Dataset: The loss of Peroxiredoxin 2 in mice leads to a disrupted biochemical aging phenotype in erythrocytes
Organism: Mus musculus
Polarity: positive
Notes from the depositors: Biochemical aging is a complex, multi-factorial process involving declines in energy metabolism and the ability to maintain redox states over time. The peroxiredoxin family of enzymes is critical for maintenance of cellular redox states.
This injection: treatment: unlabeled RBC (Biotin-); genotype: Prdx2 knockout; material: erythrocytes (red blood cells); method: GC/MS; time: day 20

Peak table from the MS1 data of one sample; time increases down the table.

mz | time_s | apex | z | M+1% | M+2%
249.1 | 1029 | 1.3e5 | - | - | -
268.1 | 1029 | 7.9e4 | - | - | -
96.7 | 1029 | 8.9e4 | - | - | -
194.1 | 1029 | 7.0e4 | - | - | -
135.1 | 1029 | 9.9e4 | - | - | -
95.0 | 1029 | 9.4e4 | - | - | -
283.9 | 1029 | 6.4e4 | - | - | -
132.7 | 1030 | 1.3e5 | - | - | -
338.7 | 1030 | 6.8e4 | - | - | -
205.4 | 1030 | 1.6e5 | - | - | -
146.5 | 1031 | 1.8e5 | - | - | -
415.1 | 1031 | 9.1e4 | - | - | -
339.9 | 1031 | 7.2e4 | - | - | -
134.0 | 1031 | 7.9e4 | - | - | -
131.9 | 1031 | 6.4e4 | - | - | -
280.3 | 1031 | 1.2e5 | - | - | -
356.0 | 1031 | 6.5e4 | - | - | -
89.0 | 1032 | 7.1e4 | - | - | -
117.1 | 1032 | 7.3e4 | - | - | -
221.2 | 1033 | 1.8e5 | - | - | -
96.8 | 1033 | 9.8e4 | - | - | -
146.5 | 1033 | 2.1e5 | - | - | -
343.1 | 1033 | 1.2e5 | - | - | -
134.8 | 1033 | 1.1e5 | - | - | -
204.4 | 1034 | 8.5e4 | - | - | -
190.6 | 1034 | 2.1e5 | - | - | -
205.3 | 1034 | 1.9e5 | - | - | -
355.2 | 1034 | 1.6e5 | - | - | -
78.1 | 1034 | 9.8e4 | - | - | -
430.1 | 1034 | 8.7e4 | - | - | -
119.0 | 1034 | 7.4e4 | - | - | -
57.1 | 1034 | 6.8e4 | - | - | -
340.1 | 1034 | 8.5e4 | - | - | -
190.1 | 1034 | 8.4e4 | - | - | -
295.2 | 1034 | 6.9e4 | - | - | -
148.1 | 1035 | 1.6e5 | - | - | -
145.2 | 1035 | 9.2e4 | - | - | -
135.2 | 1035 | 9.0e4 | - | - | -
264.2 | 1035 | 7.0e4 | - | - | -
339.5 | 1035 | 6.6e4 | - | - | -
339.2 | 1035 | 6.9e4 | - | - | -
77.0 | 1036 | 8.6e4 | - | - | -
251.1 | 1036 | 7.3e4 | - | - | -
284.2 | 1036 | 6.5e4 | - | - | -
132.2 | 1036 | 6.6e4 | - | - | -
95.7 | 1036 | 1.3e5 | - | - | -
103.0 | 1036 | 6.6e4 | - | - | -
192.1 | 1036 | 1.4e5 | - | - | -
204.9 | 1037 | 1.2e5 | - | - | -
326.1 | 1037 | 1.0e5 | - | - | -
149.1 | 1037 | 1.0e5 | - | - | -
220.4 | 1037 | 7.5e4 | - | - | -
96.8 | 1037 | 8.0e4 | - | - | -
356.1 | 1037 | 7.1e4 | - | - | -
311.1 | 1037 | 7.6e4 | - | - | -
131.2 | 1037 | 7.1e4 | - | - | -
135.1 | 1038 | 8.8e4 | - | - | -
134.1 | 1038 | 7.8e4 | - | - | -
340.0 | 1038 | 6.9e4 | - | - | -
148.1 | 1038 | 1.7e5 | - | - | -
401.2 | 1038 | 7.2e4 | - | - | -
325.1 | 1039 | 1.5e5 | - | - | -
339.0 | 1039 | 6.6e4 | - | - | -
177.2 | 1039 | 8.7e4 | - | - | -
130.7 | 1039 | 7.2e4 | - | - | -
117.0 | 1039 | 7.0e4 | - | - | -
97.1 | 1039 | 6.9e4 | - | - | -
205.7 | 1039 | 1.8e5 | - | - | -
191.9 | 1039 | 9.9e4 | - | - | -
163.0 | 1039 | 8.2e4 | - | - | -
195.1 | 1039 | 6.4e4 | - | - | -
96.1 | 1040 | 2.7e5 | - | - | -
279.3 | 1040 | 7.0e4 | - | - | -
340.1 | 1040 | 7.0e4 | - | - | -
357.2 | 1040 | 7.4e4 | - | - | -
428.9 | 1040 | 6.4e4 | - | - | -
280.3 | 1041 | 1.2e5 | - | - | -
146.5 | 1041 | 1.5e5 | - | - | -
135.1 | 1041 | 7.7e4 | - | - | -
265.9 | 1041 | 7.4e4 | - | - | -
133.4 | 1041 | 1.1e5 | - | - | -
328.0 | 1041 | 6.8e4 | - | - | -
204.1 | 1042 | 7.7e4 | - | - | -
326.4 | 1042 | 1.1e5 | - | - | -
401.0 | 1042 | 7.2e4 | - | - | -
324.8 | 1042 | 8.5e4 | - | - | -
311.3 | 1043 | 1.8e5 | 1 | 32 | 22
268.1 | 1043 | 8.3e4 | - | - | -
77.0 | 1043 | 8.2e4 | - | - | -
59.1 | 1043 | 7.4e4 | - | - | -
129.1 | 1043 | 7.1e4 | - | - | -
146.5 | 1044 | 1.5e5 | - | - | -
206.1 | 1044 | 2.2e5 | - | - | -
133.0 | 1044 | 2.2e5 | - | - | -
325.8 | 1044 | 9.0e4 | - | - | -
210.1 | 1044 | 8.9e4 | - | - | -
431.3 | 1044 | 6.8e4 | - | - | -
399.2 | 1044 | 9.6e4 | - | - | -
97.1 | 1045 | 7.3e4 | - | - | -
205.5 | 1045 | 1.5e5 | - | - | -
178.2 | 1045 | 6.4e4 | - | - | -
116.8 | 1045 | 7.8e4 | - | - | -
356.2 | 1046 | 7.4e4 | - | - | -
204.6 | 1046 | 1.2e5 | - | - | -
177.1 | 1046 | 8.6e4 | - | - | -
132.6 | 1046 | 1.2e5 | - | - | -
401.0 | 1046 | 6.5e4 | - | - | -
210.0 | 1047 | 6.7e4 | - | - | -
145.6 | 1047 | 7.1e4 | - | - | -
55.2 | 1047 | 8.6e4 | - | - | -
430.2 | 1047 | 6.9e4 | - | - | -
134.8 | 1048 | 8.5e4 | - | - | -
59.1 | 1048 | 8.2e4 | - | - | -
134.0 | 1048 | 7.1e4 | - | - | -
265.1 | 1048 | 1.3e5 | - | - | -
203.1 | 1049 | 6.4e4 | - | - | -
355.1 | 1049 | 1.6e5 | - | - | -
324.4 | 1049 | 7.5e4 | - | - | -
97.1 | 1049 | 6.6e4 | - | - | -
251.1 | 1049 | 7.2e4 | - | - | -
430.2 | 1049 | 7.0e4 | - | - | -
103.0 | 1049 | 6.7e4 | - | - | -
415.1 | 1049 | 8.9e4 | - | - | -
249.3 | 1050 | 8.5e4 | - | - | -
190.2 | 1050 | 8.1e4 | - | - | -
343.1 | 1050 | 1.2e5 | - | - | -
340.3 | 1050 | 8.1e4 | - | - | -
96.9 | 1050 | 8.0e4 | - | - | -
205.3 | 1051 | 1.8e5 | - | - | -
279.3 | 1051 | 7.7e4 | - | - | -
163.1 | 1051 | 6.9e4 | - | - | -
177.1 | 1051 | 1.1e5 | - | - | -
206.3 | 1052 | 2.9e5 | - | - | -
428.9 | 1052 | 1.1e5 | - | - | -
264.8 | 1052 | 7.5e4 | - | - | -
210.1 | 1052 | 7.1e4 | - | - | -
223.2 | 1052 | 6.9e4 | - | - | -
135.2 | 1052 | 1.1e5 | - | - | -
265.1 | 1052 | 1.0e5 | - | - | -
295.1 | 1052 | 7.7e4 | - | - | -
115.3 | 1052 | 6.6e4 | - | - | -
343.1 | 1053 | 1.2e5 | - | - | -
95.4 | 1053 | 9.7e4 | - | - | -
78.1 | 1053 | 8.9e4 | - | - | -
401.0 | 1054 | 7.6e4 | - | - | -
149.1 | 1054 | 8.7e4 | - | - | -
57.1 | 1054 | 7.5e4 | - | - | -
324.6 | 1054 | 7.5e4 | - | - | -
74.7 | 1054 | 7.7e4 | - | - | -
339.3 | 1054 | 6.6e4 | - | - | -
341.9 | 1055 | 1.4e5 | - | - | -
190.2 | 1055 | 9.3e4 | - | - | -
97.0 | 1055 | 9.1e4 | - | - | -
280.5 | 1055 | 1.7e5 | - | - | -
342.7 | 1055 | 7.3e4 | - | - | -
132.6 | 1055 | 1.8e5 | - | - | -
145.2 | 1055 | 6.5e4 | - | - | -
176.9 | 1056 | 8.4e4 | - | - | -
327.0 | 1056 | 1.3e5 | - | - | -
135.0 | 1056 | 8.1e4 | - | - | -
354.7 | 1056 | 7.0e4 | - | - | -
326.1 | 1057 | 1.0e5 | - | - | -
249.1 | 1057 | 9.0e4 | - | - | -
223.2 | 1057 | 6.7e4 | - | - | -
221.4 | 1057 | 1.2e5 | - | - | -
251.0 | 1057 | 7.2e4 | - | - | -
146.0 | 1058 | 9.9e4 | - | - | -
239.0 | 1058 | 6.8e4 | - | - | -
339.9 | 1058 | 6.5e4 | - | - | -
132.4 | 1058 | 1.0e5 | - | - | -
131.1 | 1058 | 7.1e4 | - | - | -
117.1 | 1059 | 9.7e4 | - | - | -
55.1 | 1059 | 7.5e4 | - | - | -
343.1 | 1059 | 1.1e5 | - | - | -
430.1 | 1059 | 7.7e4 | - | - | -
268.0 | 1059 | 7.6e4 | - | - | -
197.2 | 1059 | 7.2e4 | - | - | -
279.9 | 1060 | 9.1e4 | - | - | -
367.2 | 1060 | 6.4e4 | - | - | -
119.0 | 1060 | 9.5e4 | - | - | -
354.5 | 1060 | 6.8e4 | - | - | -
357.2 | 1060 | 6.5e4 | - | - | -
266.2 | 1060 | 9.1e4 | - | - | -
401.1 | 1060 | 7.0e4 | - | - | -
95.7 | 1060 | 1.3e5 | - | - | -
204.7 | 1060 | 1.2e5 | - | - | -
95.0 | 1060 | 8.3e4 | - | - | -
203.1 | 1060 | 7.6e4 | - | - | -
295.1 | 1060 | 7.0e4 | - | - | -
416.1 | 1061 | 7.1e4 | - | - | -
117.1 | 1061 | 8.0e4 | - | - | -
177.0 | 1062 | 9.5e4 | - | - | -
57.1 | 1062 | 8.5e4 | - | - | -
204.1 | 1062 | 6.7e4 | - | - | -
279.7 | 1062 | 1.1e5 | - | - | -
194.1 | 1062 | 8.9e4 | - | - | -
164.9 | 1062 | 6.8e4 | - | - | -
132.7 | 1062 | 1.5e5 | - | - | -
340.1 | 1062 | 8.5e4 | - | - | -
399.1 | 1063 | 7.3e4 | 1 | 39 | -
357.2 | 1063 | 7.2e4 | - | - | -
163.0 | 1063 | 8.1e4 | - | - | -
328.1 | 1063 | 7.1e4 | - | - | -
96.9 | 1063 | 6.5e4 | - | - | -
131.1 | 1064 | 9.1e4 | - | - | -
279.9 | 1064 | 8.8e4 | - | - | -
135.1 | 1064 | 8.8e4 | - | - | -
268.1 | 1064 | 6.4e4 | - | - | -
356.2 | 1064 | 8.2e4 | - | - | -
266.4 | 1064 | 6.8e4 | - | - | -
205.7 | 1065 | 1.6e5 | - | - | -
72.2 | 1065 | 1.3e5 | - | - | -
134.2 | 1065 | 8.0e4 | - | - | -
223.1 | 1065 | 7.7e4 | - | - | -
192.1 | 1065 | 1.2e5 | - | - | -
431.2 | 1065 | 7.5e4 | - | - | -
149.2 | 1065 | 8.3e4 | 1 | 20 | -
415.2 | 1065 | 8.2e4 | 1 | 38 | -
190.2 | 1065 | 6.7e4 | - | - | -
264.7 | 1066 | 7.4e4 | - | - | -
354.5 | 1066 | 6.9e4 | - | - | -
283.2 | 1066 | 1.8e5 | - | - | -
354.9 | 1066 | 1.7e5 | - | - | -
115.1 | 1066 | 6.6e4 | - | - | -
220.6 | 1066 | 7.6e4 | - | - | -
204.1 | 1066 | 7.3e4 | - | - | -
248.9 | 1067 | 8.5e4 | - | - | -
119.2 | 1067 | 7.4e4 | - | - | -
55.1 | 1067 | 7.1e4 | - | - | -
189.2 | 1067 | 6.6e4 | - | - | -
265.1 | 1068 | 1.3e5 | - | - | -
279.5 | 1068 | 9.5e4 | - | - | -
251.1 | 1068 | 8.5e4 | - | - | -
205.5 | 1068 | 1.5e5 | - | - | -
133.1 | 1069 | 1.7e5 | - | - | -
59.1 | 1069 | 8.4e4 | - | - | -
146.6 | 1069 | 1.5e5 | - | - | -
204.4 | 1069 | 1.0e5 | - | - | -
190.2 | 1069 | 8.4e4 | - | - | -
54.8 | 1069 | 6.8e4 | - | - | -
250.2 | 1069 | 6.8e4 | - | - | -
340.2 | 1070 | 1.4e5 | - | - | -
249.1 | 1070 | 1.0e5 | - | - | -
415.1 | 1070 | 8.0e4 | - | - | -
356.1 | 1070 | 7.6e4 | - | - | -
203.7 | 1070 | 7.0e4 | - | - | -
205.1 | 1070 | 1.1e5 | - | - | -
97.0 | 1070 | 7.3e4 | - | - | -
132.0 | 1070 | 6.5e4 | - | - | -
401.2 | 1070 | 6.4e4 | - | - | -
210.1 | 1070 | 6.8e4 | - | - | -
343.1 | 1071 | 1.4e5 | - | - | -
192.7 | 1071 | 1.3e5 | - | - | -
95.3 | 1071 | 7.2e4 | - | - | -
430.1 | 1071 | 7.4e4 | - | - | -
355.1 | 1072 | 1.5e5 | - | - | -
163.0 | 1072 | 8.0e4 | - | - | -
326.1 | 1072 | 1.0e5 | - | - | -
96.7 | 1072 | 8.8e4 | - | - | -
265.1 | 1072 | 1.4e5 | - | - | -
341.8 | 1072 | 1.4e5 | - | - | -
253.1 | 1072 | 6.5e4 | - | - | -
176.9 | 1073 | 1.1e5 | - | - | -
146.7 | 1073 | 2.0e5 | - | - | -
280.5 | 1073 | 1.8e5 | - | - | -
266.3 | 1073 | 8.0e4 | - | - | -
295.1 | 1073 | 6.5e4 | - | - | -
196.9 | 1073 | 6.5e4 | - | - | -
75.8 | 1073 | 6.4e4 | - | - | -
220.9 | 1074 | 1.2e5 | - | - | -
355.8 | 1074 | 7.0e4 | - | - | -
85.2 | 1074 | 6.6e4 | - | - | -
280.2 | 1074 | 9.6e4 | - | - | -
135.3 | 1074 | 8.4e4 | - | - | -
190.2 | 1075 | 8.7e4 | - | - | -
72.1 | 1075 | 1.5e5 | - | - | -
250.1 | 1075 | 6.8e4 | - | - | -
78.0 | 1075 | 6.5e4 | - | - | -
146.4 | 1075 | 1.0e5 | - | - | -
221.2 | 1075 | 1.5e5 | - | - | -
328.1 | 1076 | 7.6e4 | - | - | -
356.2 | 1076 | 8.1e4 | - | - | -
120.9 | 1077 | 7.1e4 | - | - | -
354.8 | 1077 | 7.0e4 | - | - | -
279.3 | 1077 | 6.5e4 | - | - | -
130.9 | 1077 | 6.4e4 | - | - | -
329.1 | 1077 | 6.4e4 | - | - | -
266.5 | 1078 | 7.8e4 | - | - | -
145.0 | 1078 | 6.4e4 | - | - | -
59.0 | 1078 | 9.2e4 | - | - | -
190.6 | 1079 | 1.1e5 | - | - | -
149.2 | 1079 | 7.7e4 | - | - | -
429.2 | 1080 | 1.7e5 | - | - | -
80.9 | 1080 | 7.6e4 | - | - | -
264.6 | 1080 | 7.8e4 | - | - | -
134.0 | 1080 | 7.4e4 | - | - | -
223.0 | 1080 | 6.5e4 | - | - | -
69.2 | 1081 | 7.3e4 | - | - | -
204.1 | 1081 | 9.9e4 | - | - | -
280.2 | 1082 | 1.4e5 | - | - | -
